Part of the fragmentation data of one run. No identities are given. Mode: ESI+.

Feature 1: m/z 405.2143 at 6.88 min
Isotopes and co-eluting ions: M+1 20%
56.052 ... 5
60.046 ... 8
70.068 ... 5
84.084 ... 51
97.029 ... 8
101.112 ... 5
102.058 ... 100
112.040 ... 13
129.105 ... 66
130.090 ... 58
136.062 ... 5
147.116 ... 84
157.100 ... 5
179.058 ... 5
199.082 ... 10
213.094 ... 10
222.130 ... 5
240.141 ... 37
241.098 ... 10
258.155 ... 75
259.165 ... 5
276.161 ... 25
282.151 ... 5
292.139 ... 5
309.173 ... 5
310.155 ... 5
328.152 ... 5
351.175 ... 5
352.161 ... 5
363.209 ... 14
369.188 ... 15
375.218 ... 5
387.214 ... 22
405.211 ... 80

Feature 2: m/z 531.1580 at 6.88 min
84.078 ... 4
86.098 ... 4
102.058 ... 7
123.061 ... 4
129.103 ... 7
147.117 ... 4
180.092 ... 4
184.080 ... 100
240.143 ... 7
241.126 ... 7
258.159 ... 4
345.201 ... 4
405.208 ... 9
513.270 ... 4

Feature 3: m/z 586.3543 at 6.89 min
72.082 ... 8
86.099 ... 4
97.034 ... 8
171.081 ... 4
184.080 ... 11
222.915 ... 4
226.172 ... 11
244.138 ... 4
285.174 ... 8
318.948 ... 4
321.990 ... 4
330.131 ... 4
340.128 ... 4
358.136 ... 4
380.295 ... 3
381.955 ... 3
382.266 ... 4
384.423 ... 3
386.390 ... 3
387.183 ... 8
425.201 ... 4
428.049 ... 4
435.208 ... 3
436.285 ... 3
453.294 ... 4
458.241 ... 4
472.029 ... 4
472.288 ... 4
473.297 ... 4
486.247 ... 4
521.280 ... 4
531.310 ... 4
533.616 ... 4
568.053 ... 4
568.318 ... 4
586.353 ... 100

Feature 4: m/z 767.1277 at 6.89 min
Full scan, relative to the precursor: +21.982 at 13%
59.934 ... 10
136.069 ... 31
173.137 ... 21
190.174 ... 10
201.134 ... 31
202.174 ... 10
232.084 ... 10
273.094 ... 10
297.174 ... 10
308.084 ... 10
353.076 ... 10
372.839 ... 10
428.055 ... 21
467.949 ... 10
472.026 ... 10
524.094 ... 21
531.041 ... 60
532.289 ... 10
533.340 ... 9
533.616 ... 9
534.073 ... 9
535.071 ... 9
537.388 ... 9
540.265 ... 9
541.223 ... 9
541.916 ... 9
579.915 ... 10
586.023 ... 10
586.356 ... 90
614.054 ... 10
627.063 ... 90
643.089 ... 21
645.075 ... 100
699.315 ... 10
749.152 ... 10
758.907 ... 10

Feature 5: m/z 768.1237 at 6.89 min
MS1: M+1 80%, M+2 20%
136.067 ... 28
232.090 ... 5
250.106 ... 5
261.135 ... 56
341.122 ... 5
354.073 ... 7
410.049 ... 5
428.052 ... 16
531.022 ... 7
532.033 ... 66
548.097 ... 5
628.066 ... 44
645.065 ... 7
646.075 ... 100
768.130 ... 44

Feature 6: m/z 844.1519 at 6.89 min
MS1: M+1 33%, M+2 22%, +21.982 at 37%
136.062 ... 18
140.072 ... 18
172.900 ... 18
185.878 ... 18
232.097 ... 18
242.195 ... 18
261.144 ... 37
267.813 ... 18
280.071 ... 18
412.098 ... 18
428.055 ... 37
454.057 ... 18
456.363 ... 18
465.275 ... 18
524.078 ... 37
532.058 ... 37
548.088 ... 18
550.073 ... 55
584.989 ... 18
586.047 ... 18
608.037 ... 37
618.547 ... 18
628.063 ... 55
628.398 ... 18
645.054 ... 18
646.072 ... 100
657.996 ... 18
658.321 ... 18
664.150 ... 18
672.135 ... 37
686.095 ... 18
704.091 ... 92
722.105 ... 92
768.138 ... 92
768.426 ... 55
844.155 ... 55

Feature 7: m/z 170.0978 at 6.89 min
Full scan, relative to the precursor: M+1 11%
56.051 ... 17
68.052 ... 8
81.048 ... 22
83.064 ... 58
93.047 ... 4
95.066 ... 5
96.070 ... 57
97.078 ... 23
107.068 ... 5
109.080 ... 27
124.092 ... 100
125.076 ... 5

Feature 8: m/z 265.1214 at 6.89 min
42.036 ... 6
56.052 ... 6
70.067 ... 9
81.046 ... 9
83.063 ... 6
95.066 ... 6
96.071 ... 9
109.079 ... 12
122.075 ... 100
124.092 ... 15
136.064 ... 12
144.053 ... 19
196.970 ... 6
223.988 ... 6

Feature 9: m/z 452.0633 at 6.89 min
122.078 ... 6
136.064 ... 100
298.988 ... 6
452.058 ... 6

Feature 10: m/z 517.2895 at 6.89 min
45.045 ... 5
60.028 ... 5
70.067 ... 9
74.058 ... 5
90.877 ... 5
97.033 ... 5
123.061 ... 9
124.059 ... 5
129.106 ... 5
136.062 ... 14
155.030 ... 5
156.072 ... 5
182.083 ... 5
184.081 ... 5
185.101 ... 5
187.072 ... 5
199.812 ... 5
206.135 ... 5
217.132 ... 14
228.142 ... 9
232.088 ... 9
250.094 ... 5
262.162 ... 5
286.036 ... 5
296.161 ... 5
296.970 ... 5
298.988 ... 5
301.155 ... 5
312.190 ... 5
314.182 ... 36
339.076 ... 5
347.031 ... 5
348.079 ... 9
450.032 ... 9
515.698 ... 9
517.292 ... 100

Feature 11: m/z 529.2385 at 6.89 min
97.031 ... 12
123.064 ... 8
136.064 ... 8
180.093 ... 100
182.064 ... 42
214.098 ... 8
357.069 ... 8
517.295 ... 12

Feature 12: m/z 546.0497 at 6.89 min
70.064 ... 25
72.080 ... 25
97.034 ... 50
98.043 ... 25
123.059 ... 25
126.063 ... 50
129.109 ... 25
136.067 ... 25
138.056 ... 25
143.859 ... 25
168.045 ... 25
180.093 ... 50
182.058 ... 25
204.090 ... 100
222.099 ... 50
246.107 ... 25
259.760 ... 25
264.123 ... 25
276.719 ... 25
296.957 ... 50
346.120 ... 25
348.087 ... 25
366.158 ... 25
396.164 ... 21
399.112 ... 25
399.842 ... 21
401.172 ... 21
409.039 ... 25
426.044 ... 25
429.186 ... 25
431.194 ... 25
450.038 ... 75
456.230 ... 25
510.090 ... 25
528.200 ... 25
529.241 ... 25

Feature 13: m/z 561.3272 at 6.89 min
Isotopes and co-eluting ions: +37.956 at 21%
44.050 ... 6
51.980 ... 6
56.056 ... 6
70.069 ... 13
86.099 ... 6
97.031 ... 13
97.864 ... 6
126.061 ... 13
127.088 ... 6
129.079 ... 6
136.067 ... 13
155.089 ... 13
184.066 ... 6
195.118 ... 6
213.131 ... 13
224.143 ... 6
240.071 ... 6
241.231 ... 6
251.068 ... 6
252.145 ... 13
255.847 ... 6
310.191 ... 32
333.027 ... 6
348.097 ... 6
349.084 ... 6
349.204 ... 19
350.653 ... 6
358.143 ... 6
388.999 ... 6
406.023 ... 13
407.241 ... 100
413.010 ... 6
415.150 ... 6
443.062 ... 6
465.996 ... 13
543.097 ... 19

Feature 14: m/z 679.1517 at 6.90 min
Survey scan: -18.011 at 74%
48.074 ... 20
70.071 ... 20
72.095 ... 20
97.028 ... 20
104.949 ... 20
110.078 ... 40
136.065 ... 40
184.089 ... 20
207.214 ... 20
232.092 ... 20
243.249 ... 20
247.109 ... 20
250.107 ... 20
276.729 ... 20
300.867 ... 40
310.152 ... 20
330.084 ... 20
332.086 ... 20
343.120 ... 20
348.087 ... 100
405.986 ... 20
407.227 ... 40
415.047 ... 40
415.668 ... 20
428.036 ... 40
430.060 ... 20
460.035 ... 20
461.076 ... 20
500.090 ... 60
539.096 ... 20
540.075 ... 60
543.225 ... 20
546.072 ... 20
552.808 ... 20
561.310 ... 40
662.126 ... 40

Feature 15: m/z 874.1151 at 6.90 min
71.099 ... 5
136.067 ... 6
155.858 ... 6
232.088 ... 12
243.993 ... 6
343.349 ... 6
348.081 ... 12
428.042 ... 6
449.221 ... 6
484.942 ... 6
500.087 ... 6
502.967 ... 6
522.036 ... 12
540.049 ... 6
559.270 ... 6
562.026 ... 12
580.063 ... 12
605.021 ... 6
620.012 ... 12
635.519 ... 5
636.072 ... 12
638.030 ... 6
638.409 ... 5
664.149 ... 12
671.292 ... 6
679.305 ... 6
679.697 ... 6
702.119 ... 12
715.367 ... 6
716.040 ... 6
734.056 ... 30
743.074 ... 6
752.057 ... 100
807.888 ... 6
856.464 ... 12
871.795 ... 12

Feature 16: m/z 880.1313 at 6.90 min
86.100 ... 6
130.861 ... 6
186.826 ... 6
260.141 ... 6
264.276 ... 6
277.817 ... 6
370.057 ... 6
417.512 ... 6
432.988 ... 6
536.628 ... 6
539.810 ... 6
564.284 ... 6
568.059 ... 18
584.247 ... 6
586.052 ... 100
654.050 ... 5
655.388 ... 5
657.026 ... 5
659.579 ... 5
660.478 ... 5
677.354 ... 6
703.967 ... 6
708.127 ... 25
734.090 ... 6
740.088 ... 12
752.069 ... 18
758.078 ... 12
798.401 ... 6
836.230 ... 6
848.954 ... 6
862.046 ... 6
865.867 ... 6
873.925 ... 25
874.469 ... 55
874.690 ... 6
876.449 ... 6

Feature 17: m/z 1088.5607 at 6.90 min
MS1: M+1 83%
194.202 ... 12
195.159 ... 12
445.375 ... 12
470.247 ... 12
509.256 ... 12
542.099 ... 12
553.301 ... 12
568.042 ... 12
571.292 ... 24
586.066 ... 24
619.305 ... 12
682.352 ... 12
700.332 ... 12
713.530 ... 12
774.878 ... 10
776.142 ... 10
797.413 ... 12
803.672 ... 12
811.391 ... 24
829.405 ... 36
830.441 ... 12
848.467 ... 24
862.343 ... 12
874.511 ... 12
877.772 ... 12
879.989 ... 12
880.122 ... 12
880.326 ... 12
880.506 ... 24
901.333 ... 12
916.165 ... 12
957.448 ... 36
1021.240 ... 12
1070.499 ... 24
1079.738 ... 12
1088.572 ... 100

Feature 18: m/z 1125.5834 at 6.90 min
64.915 ... 50
93.989 ... 50
258.136 ... 50
348.079 ... 100
516.218 ... 50
564.070 ... 50
658.742 ... 50
664.138 ... 50
711.767 ... 50
755.240 ... 50
770.288 ... 50
790.554 ... 43
796.937 ... 43
798.330 ... 43
800.022 ... 43
800.678 ... 43
802.421 ... 43
805.075 ... 43
810.443 ... 43
811.067 ... 43
812.312 ... 43
820.452 ... 43
822.180 ... 43
822.595 ... 50
829.388 ... 50
842.032 ... 43
842.941 ... 43
844.501 ... 43
845.636 ... 43
845.788 ... 43
957.491 ... 50
1015.181 ... 50
1088.600 ... 100
1088.971 ... 50
1089.128 ... 100
1093.497 ... 50

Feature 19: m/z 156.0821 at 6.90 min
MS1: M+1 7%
56.050 ... 8
68.051 ... 6
81.046 ... 8
82.055 ... 17
83.064 ... 61
93.047 ... 39
95.063 ... 8
110.076 ... 100

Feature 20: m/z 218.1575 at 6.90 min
44.052 ... 6
46.068 ... 4
56.050 ... 6
68.058 ... 4
81.052 ... 6
82.054 ... 10
83.062 ... 45
84.080 ... 69
85.029 ... 13
93.045 ... 28
95.064 ... 8
110.073 ... 100
112.082 ... 4
129.106 ... 4
130.093 ... 6
145.080 ... 8

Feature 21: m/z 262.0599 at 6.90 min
44.054 ... 7
56.051 ... 7
60.058 ... 10
70.067 ... 16
71.076 ... 7
74.023 ... 7
84.082 ... 13
86.096 ... 50
112.090 ... 7
130.052 ... 13
139.095 ... 7
142.041 ... 7
147.078 ... 7
158.955 ... 13
166.959 ... 13
175.130 ... 7
176.963 ... 7
184.977 ... 100
202.985 ... 7
244.055 ... 10
262.062 ... 10

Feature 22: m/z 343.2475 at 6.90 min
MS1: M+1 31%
44.049 ... 7
70.064 ... 10
72.082 ... 100
80.055 ... 7
86.099 ... 7
97.028 ... 53
98.033 ... 37
113.036 ... 7
123.059 ... 22
129.108 ... 7
136.064 ... 7
175.119 ... 10
184.982 ... 7
186.049 ... 7
211.129 ... 7
245.118 ... 7

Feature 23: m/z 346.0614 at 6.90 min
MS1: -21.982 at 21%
55.020 ... 11
72.084 ... 11
84.082 ... 21
85.086 ... 11
97.028 ... 11
98.987 ... 100
107.033 ... 11
107.919 ... 11
113.045 ... 11
123.061 ... 32
124.065 ... 21
126.054 ... 11
130.109 ... 11
136.065 ... 63
137.069 ... 32
138.979 ... 11
147.085 ... 11
148.065 ... 11
154.975 ... 11
156.805 ... 11
163.083 ... 32
167.059 ... 11
173.016 ... 11
174.029 ... 11
175.093 ... 21
177.070 ... 11
181.037 ... 11
184.079 ... 21
191.078 ... 11
198.080 ... 11
199.977 ... 11
203.078 ... 11
205.146 ... 11
245.092 ... 21
248.093 ... 21
270.168 ... 21

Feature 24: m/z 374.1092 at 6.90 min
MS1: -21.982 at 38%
46.065 ... 20
70.069 ... 20
84.048 ... 20
115.088 ... 40
123.059 ... 60
124.064 ... 20
127.922 ... 20
136.067 ... 100
141.035 ... 20
143.851 ... 20
148.123 ... 20
158.098 ... 40
162.108 ... 20
163.088 ... 20
171.116 ... 20
175.000 ... 40
178.088 ... 20
181.124 ... 20
209.104 ... 40
239.031 ... 20
241.879 ... 17
245.120 ... 20
246.116 ... 17
248.171 ... 17
249.008 ... 17
249.898 ... 17
255.120 ... 20
276.112 ... 20
300.039 ... 20
303.163 ... 20
315.169 ... 20
328.172 ... 20
329.201 ... 40
343.175 ... 20
357.122 ... 20
359.138 ... 20

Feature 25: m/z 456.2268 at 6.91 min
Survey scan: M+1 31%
70.067 ... 100
83.957 ... 15
97.030 ... 29
98.031 ... 15
112.089 ... 29
116.074 ... 74
123.056 ... 74
124.072 ... 15
136.065 ... 44
147.078 ... 15
158.050 ... 29
168.037 ... 15
171.084 ... 29
181.056 ... 29
182.054 ... 15
183.051 ... 15
184.085 ... 15
195.085 ... 59
196.067 ... 44
199.114 ... 59
212.116 ... 29
213.100 ... 59
226.094 ... 15
227.111 ... 91
230.124 ... 59
244.101 ... 29
250.105 ... 29
280.880 ... 15
306.116 ... 15
312.925 ... 15
323.138 ... 15
324.137 ... 29
327.114 ... 15
341.165 ... 88
342.150 ... 29
439.189 ... 29

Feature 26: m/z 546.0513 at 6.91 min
70.065 ... 67
84.083 ... 33
116.077 ... 33
126.058 ... 33
136.061 ... 67
138.055 ... 33
161.097 ... 33
168.065 ... 67
186.081 ... 33
198.078 ... 33
199.114 ... 33
200.944 ... 33
204.092 ... 100
221.105 ... 33
222.103 ... 33
227.096 ... 33
246.107 ... 67
250.096 ... 33
258.080 ... 33
264.114 ... 67
276.250 ... 33
296.984 ... 67
318.140 ... 67
341.155 ... 33
366.155 ... 100
370.044 ... 67
378.160 ... 33
384.152 ... 33
392.964 ... 33
396.186 ... 33
414.145 ... 33
417.243 ... 33
438.215 ... 33
450.038 ... 100
456.224 ... 33
464.853 ... 33

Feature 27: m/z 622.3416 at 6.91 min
97.033 ... 56
133.059 ... 19
136.080 ... 56
179.056 ... 19
186.077 ... 19
204.100 ... 19
232.094 ... 19
249.170 ... 37
250.181 ... 19
252.855 ... 19
263.160 ... 19
264.120 ... 19
277.157 ... 19
289.048 ... 19
311.133 ... 19
348.084 ... 19
387.017 ... 19
421.808 ... 19
465.999 ... 37
467.013 ... 37
467.167 ... 16
471.302 ... 16
476.230 ... 19
479.221 ... 16
479.806 ... 16
481.223 ... 16
484.259 ... 19
490.115 ... 19
493.069 ... 19
546.295 ... 19
547.130 ... 19
561.999 ... 19
595.302 ... 19
604.237 ... 19
605.187 ... 19
622.334 ... 100

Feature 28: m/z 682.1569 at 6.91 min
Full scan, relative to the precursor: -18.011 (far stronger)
57.073 ... 9
97.031 ... 9
112.870 ... 9
136.064 ... 18
220.026 ... 9
232.092 ... 18
237.829 ... 9
258.069 ... 9
272.098 ... 9
292.071 ... 9
314.922 ... 9
318.042 ... 35
335.072 ... 9
336.060 ... 18
348.084 ... 27
416.043 ... 18
428.060 ... 9
446.045 ... 9
453.096 ... 9
478.047 ... 9
486.073 ... 18
510.039 ... 9
512.063 ... 18
513.126 ... 9
524.061 ... 9
530.072 ... 76
532.096 ... 9
551.088 ... 9
560.055 ... 9
562.019 ... 9
568.072 ... 9
580.320 ... 9
622.327 ... 18
622.832 ... 9
647.100 ... 9
665.134 ... 100

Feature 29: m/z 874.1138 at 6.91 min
84.084 ... 13
89.954 ... 13
199.072 ... 13
348.102 ... 26
416.023 ... 13
484.921 ... 13
502.964 ... 26
528.472 ... 13
530.053 ... 13
536.908 ... 13
540.052 ... 26
562.029 ... 26
580.005 ... 13
589.466 ... 26
593.037 ... 13
613.325 ... 13
620.012 ... 13
630.558 ... 13
636.054 ... 13
638.026 ... 13
660.001 ... 13
665.127 ... 38
671.219 ... 11
682.356 ... 26
683.858 ... 13
691.993 ... 13
702.100 ... 26
734.045 ... 83
752.065 ... 100
845.101 ... 13
853.797 ... 13
856.151 ... 13
856.468 ... 26
864.920 ... 13
871.687 ... 13
871.812 ... 13

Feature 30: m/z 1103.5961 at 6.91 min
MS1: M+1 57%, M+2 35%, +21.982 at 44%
44.923 ... 6
181.814 ... 6
189.198 ... 12
262.936 ... 6
302.268 ... 6
378.800 ... 6
586.291 ... 6
664.163 ... 12
707.734 ... 6
715.961 ... 6
734.037 ... 12
752.053 ... 17
757.030 ... 5
758.132 ... 5
758.341 ... 5
761.716 ... 5
763.454 ... 5
765.226 ... 5
767.510 ... 5
768.008 ... 5
768.417 ... 5
779.529 ... 5
782.286 ... 5
785.276 ... 5
786.450 ... 6
793.382 ... 6
824.196 ... 6
855.905 ... 6
873.954 ... 12
874.087 ... 6
874.191 ... 6
874.490 ... 100
929.095 ... 6
948.584 ... 6
964.418 ... 6
1103.582 ... 49

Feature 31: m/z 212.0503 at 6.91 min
43.030 ... 6
44.051 ... 100
45.037 ... 6
57.068 ... 6
60.041 ... 6
62.963 ... 6
79.995 ... 12
80.976 ... 12
87.060 ... 19
89.062 ... 6
90.058 ... 42
95.063 ... 12
98.001 ... 6
105.975 ... 12
114.071 ... 57
115.050 ... 6
122.012 ... 6
122.999 ... 38
123.981 ... 81
136.067 ... 6
137.076 ... 5
138.963 ... 5
140.012 ... 5
140.926 ... 5
141.924 ... 5
142.043 ... 5
145.091 ... 5
146.178 ... 5
147.087 ... 5
148.087 ... 5
153.910 ... 5
158.800 ... 5
166.092 ... 6
167.128 ... 5
168.917 ... 5
177.109 ... 6

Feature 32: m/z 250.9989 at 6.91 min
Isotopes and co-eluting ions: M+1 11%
44.050 ... 8
57.034 ... 8
59.049 ... 11
70.069 ... 11
72.083 ... 8
84.044 ... 19
85.035 ... 8
86.061 ... 8
87.046 ... 8
98.063 ... 11
98.983 ... 8
114.059 ... 8
122.085 ... 8
130.050 ... 27
140.020 ... 8
140.953 ... 8
142.053 ... 8
152.074 ... 8
158.956 ... 58
176.971 ... 8
188.123 ... 8
196.972 ... 23
205.047 ... 8
216.093 ... 8
223.986 ... 100
250.999 ... 11

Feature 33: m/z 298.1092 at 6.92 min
69.071 ... 25
75.026 ... 50
84.043 ... 25
95.126 ... 25
97.028 ... 25
102.058 ... 25
119.041 ... 50
126.090 ... 25
132.082 ... 25
135.015 ... 25
136.062 ... 100
141.061 ... 25
152.069 ... 25
158.951 ... 100
166.074 ... 25
180.097 ... 21
181.107 ... 21
183.114 ... 21
184.097 ... 21
184.879 ... 21
186.173 ... 21
187.187 ... 21
188.125 ... 21
189.804 ... 21
190.042 ... 21
190.852 ... 21
193.127 ... 50
194.093 ... 25
196.974 ... 25
198.034 ... 21
200.116 ... 21
216.060 ... 25
218.756 ... 25
234.124 ... 25
235.095 ... 25
239.120 ... 50

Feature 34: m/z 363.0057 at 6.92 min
60.048 ... 11
70.070 ... 11
74.058 ... 11
77.000 ... 21
84.086 ... 21
86.921 ... 11
87.101 ... 11
112.041 ... 21
129.108 ... 21
130.092 ... 11
136.066 ... 100
136.936 ... 54
138.074 ... 11
140.063 ... 11
147.078 ... 11
148.063 ... 11
149.022 ... 11
169.090 ... 11
171.081 ... 21
173.059 ... 11
174.075 ... 21
175.124 ... 11
176.061 ... 21
177.070 ... 11
181.070 ... 11
184.131 ... 11
185.061 ... 11
191.072 ... 21
219.105 ... 21
227.133 ... 21
230.082 ... 21
247.105 ... 43
262.160 ... 72
276.173 ... 21
345.185 ... 21
346.065 ... 21

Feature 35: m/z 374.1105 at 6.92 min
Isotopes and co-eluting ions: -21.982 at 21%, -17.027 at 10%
46.068 ... 11
70.068 ... 34
71.052 ... 11
72.083 ... 11
102.059 ... 23
115.091 ... 23
123.056 ... 45
124.065 ... 11
126.066 ... 11
129.111 ... 11
130.048 ... 11
136.064 ... 100
136.931 ... 11
141.038 ... 23
148.065 ... 23
153.034 ... 11
158.091 ... 11
163.818 ... 11
173.105 ... 11
175.119 ... 11
181.104 ... 23
182.045 ... 11
183.120 ... 11
201.138 ... 11
203.154 ... 11
209.112 ... 11
215.117 ... 11
216.120 ... 11
237.201 ... 11
245.121 ... 23
247.107 ... 11
248.087 ... 23
254.046 ... 11
258.139 ... 11
262.160 ... 23
272.149 ... 11

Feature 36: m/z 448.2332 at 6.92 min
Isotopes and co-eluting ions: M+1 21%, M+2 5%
57.072 ... 3
64.994 ... 3
70.064 ... 6
97.030 ... 3
112.091 ... 3
114.068 ... 6
115.083 ... 3
120.067 ... 3
123.056 ... 3
130.052 ... 6
136.062 ... 3
140.090 ... 9
147.078 ... 3
149.027 ... 3
152.085 ... 6
163.077 ... 3
169.103 ... 3
197.108 ... 3
198.947 ... 6
203.104 ... 3
214.088 ... 3
226.128 ... 3
258.175 ... 3
260.120 ... 3
269.135 ... 3
284.135 ... 3
286.169 ... 9
298.165 ... 6
302.165 ... 9
326.172 ... 6
361.205 ... 12
386.229 ... 6
389.176 ... 6
400.216 ... 6
430.208 ... 12
448.233 ... 100

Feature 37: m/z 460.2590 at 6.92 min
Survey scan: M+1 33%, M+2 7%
84.080 ... 7
129.104 ... 100
198.133 ... 11
216.141 ... 50
244.171 ... 7
309.165 ... 11
327.177 ... 30
363.203 ... 4
448.248 ... 4
460.265 ... 21

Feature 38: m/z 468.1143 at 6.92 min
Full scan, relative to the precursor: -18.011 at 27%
86.100 ... 5
97.030 ... 5
129.108 ... 8
136.067 ... 100
198.127 ... 5
216.143 ... 8
232.855 ... 5
309.170 ... 5
345.201 ... 5
348.084 ... 28
386.039 ... 8
408.013 ... 5
460.265 ... 8

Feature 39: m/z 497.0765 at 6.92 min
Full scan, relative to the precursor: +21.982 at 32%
97.030 ... 100
136.067 ... 5
173.024 ... 5
213.024 ... 5
325.056 ... 5
348.089 ... 5

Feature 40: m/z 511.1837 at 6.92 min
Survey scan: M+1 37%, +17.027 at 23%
70.070 ... 3
71.083 ... 3
73.987 ... 3
97.033 ... 10
104.087 ... 3
110.064 ... 3
123.061 ... 3
129.053 ... 7
134.021 ... 3
136.041 ... 3
156.083 ... 3
243.054 ... 3
249.062 ... 7
267.022 ... 3
309.907 ... 3
310.204 ... 3
310.674 ... 3
310.845 ... 3
311.282 ... 3
312.786 ... 3
313.092 ... 3
328.047 ... 7
347.109 ... 3
357.332 ... 3
364.080 ... 3
365.126 ... 10
382.043 ... 3
396.250 ... 3
418.090 ... 3
429.783 ... 3
452.034 ... 3
452.507 ... 3
467.201 ... 3
476.037 ... 3
493.178 ... 3
511.189 ... 100

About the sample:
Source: Homo sapiens
Mass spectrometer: ABI Sciex 6600 TripleTOF
Genotype: wild type
Material: breast cancer cells
Strain: MCF-7
Sample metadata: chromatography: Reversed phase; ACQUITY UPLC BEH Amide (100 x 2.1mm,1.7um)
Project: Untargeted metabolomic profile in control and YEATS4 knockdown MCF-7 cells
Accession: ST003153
